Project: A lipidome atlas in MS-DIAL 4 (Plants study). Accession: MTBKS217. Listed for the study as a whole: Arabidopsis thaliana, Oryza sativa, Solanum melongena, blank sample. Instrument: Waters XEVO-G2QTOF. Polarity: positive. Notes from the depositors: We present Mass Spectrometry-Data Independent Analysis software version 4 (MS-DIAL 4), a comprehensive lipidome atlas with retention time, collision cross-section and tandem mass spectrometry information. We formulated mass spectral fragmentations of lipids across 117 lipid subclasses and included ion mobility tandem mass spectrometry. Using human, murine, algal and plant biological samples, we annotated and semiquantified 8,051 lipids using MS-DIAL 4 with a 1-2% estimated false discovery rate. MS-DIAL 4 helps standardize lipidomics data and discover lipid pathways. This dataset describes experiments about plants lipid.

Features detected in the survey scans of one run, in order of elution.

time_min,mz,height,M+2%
4.20,755.5392,7.5e2,-
4.24,852.5831,7.1e2,-
4.24,188.9566,6.8e2,-
4.28,393.2781,2.8e3,-
4.28,322.2663,1.5e3,-
4.28,1486.0989,7.3e2,-
4.31,414.2999,8.4e2,-
4.35,712.4883,1.5e3,-
4.35,765.5358,1.5e3,-
4.35,552.4173,1.1e3,-
4.35,911.5434,5.9e2,-
4.38,422.4478,1.6e3,-
4.38,792.5521,1.3e3,-
4.38,764.5763,8.5e2,-
4.38,601.5088,7.7e2,-
4.38,800.6673,6.6e2,-
4.41,926.5280,2.5e3,-
4.41,1535.1239,1.3e3,-
4.41,571.4422,7.5e2,-
4.45,454.4587,2.6e3,-
4.45,427.3838,1.0e3,-
4.45,147.9326,9.8e2,-
4.45,438.4428,9.0e2,-
4.49,607.5041,8.8e2,-
4.53,921.4990,2.7e3,-
4.53,908.6736,2.6e3,-
4.53,570.4371,2.5e3,-
4.53,965.5722,1.9e3,-
4.53,894.6545,1.1e3,-
4.56,889.5847,6.5e2,-
4.56,601.4202,6.1e2,-
4.56,935.5716,4.8e2,-
4.59,844.6479,2.1e3,-
4.59,714.4927,1.1e3,-
4.59,947.6045,7.7e2,-
4.62,594.5058,1.9e3,-
4.62,747.5940,6.2e2,-
4.62,111.0936,5.8e2,-
4.62,228.1944,3.0e2,-
4.66,445.3712,1.2e3,-
